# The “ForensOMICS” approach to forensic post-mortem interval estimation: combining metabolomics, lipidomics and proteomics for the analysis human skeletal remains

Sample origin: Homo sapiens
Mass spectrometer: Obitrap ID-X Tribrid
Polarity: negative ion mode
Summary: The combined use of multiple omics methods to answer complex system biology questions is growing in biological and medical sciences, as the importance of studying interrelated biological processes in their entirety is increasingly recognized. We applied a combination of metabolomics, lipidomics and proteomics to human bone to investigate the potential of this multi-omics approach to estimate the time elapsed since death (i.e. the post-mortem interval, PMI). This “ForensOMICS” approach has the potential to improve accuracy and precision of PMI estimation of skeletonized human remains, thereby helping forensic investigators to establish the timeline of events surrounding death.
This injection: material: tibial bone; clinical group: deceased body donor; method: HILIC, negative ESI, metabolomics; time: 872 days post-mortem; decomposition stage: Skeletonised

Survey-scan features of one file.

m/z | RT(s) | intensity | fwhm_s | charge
785.627 | 570 | 2.4e5 | 5 | 1
1086.726 | 570 | 7.5e4 | 5 | -
694.596 | 570 | 6.9e4 | 10 | -
645.559 | 570 | 6.8e4 | 6 | -
1061.759 | 570 | 3.1e5 | 6 | 1
778.615 | 570 | 1.1e5 | 6 | 1
874.697 | 570 | 7.7e4 | 6 | -
1129.746 | 571 | 6.5e4 | 5 | 1
630.557 | 571 | 2.9e5 | 5 | 1
657.576 | 571 | 1.1e5 | 6 | 1
832.642 | 571 | 8.9e4 | 4 | -
728.624 | 571 | 7.9e4 | 3 | -
824.607 | 571 | 7.7e4 | 6 | 1
910.657 | 571 | 6.6e4 | 6 | -
911.665 | 571 | 6.1e4 | 3 | -
1087.730 | 571 | 4.9e4 | 6 | -
884.680 | 572 | 1.5e5 | 5 | 1
776.600 | 572 | 6.6e4 | 5 | -
643.601 | 572 | 5.1e4 | 11 | -
698.584 | 573 | 3.0e5 | 5 | 1
637.587 | 573 | 2.5e5 | 5 | 1
798.590 | 573 | 1.8e5 | 7 | 1
752.599 | 573 | 1.8e5 | 4 | 1
725.603 | 573 | 8.8e4 | 5 | -
670.472 | 573 | 8.5e4 | 4 | 2
627.558 | 573 | 7.8e4 | 4 | -
723.624 | 573 | 6.1e4 | 6 | 1
875.705 | 573 | 5.8e4 | 9 | -
921.595 | 573 | 4.7e4 | 30 | -
746.590 | 574 | 2.2e5 | 5 | 1
792.578 | 574 | 2.1e5 | 5 | 1
857.674 | 575 | 1.6e5 | 6 | 1
840.563 | 575 | 9.7e4 | 91 | 1
759.522 | 575 | 9.2e4 | 81 | -
894.719 | 575 | 8.3e4 | 5 | 1
750.542 | 575 | 5.4e4 | 4 | -
765.634 | 575 | 4.9e4 | 5 | 1
794.610 | 576 | 2.1e5 | 5 | -
898.695 | 576 | 1.9e5 | 5 | 1
753.634 | 576 | 1.8e5 | 6 | 1
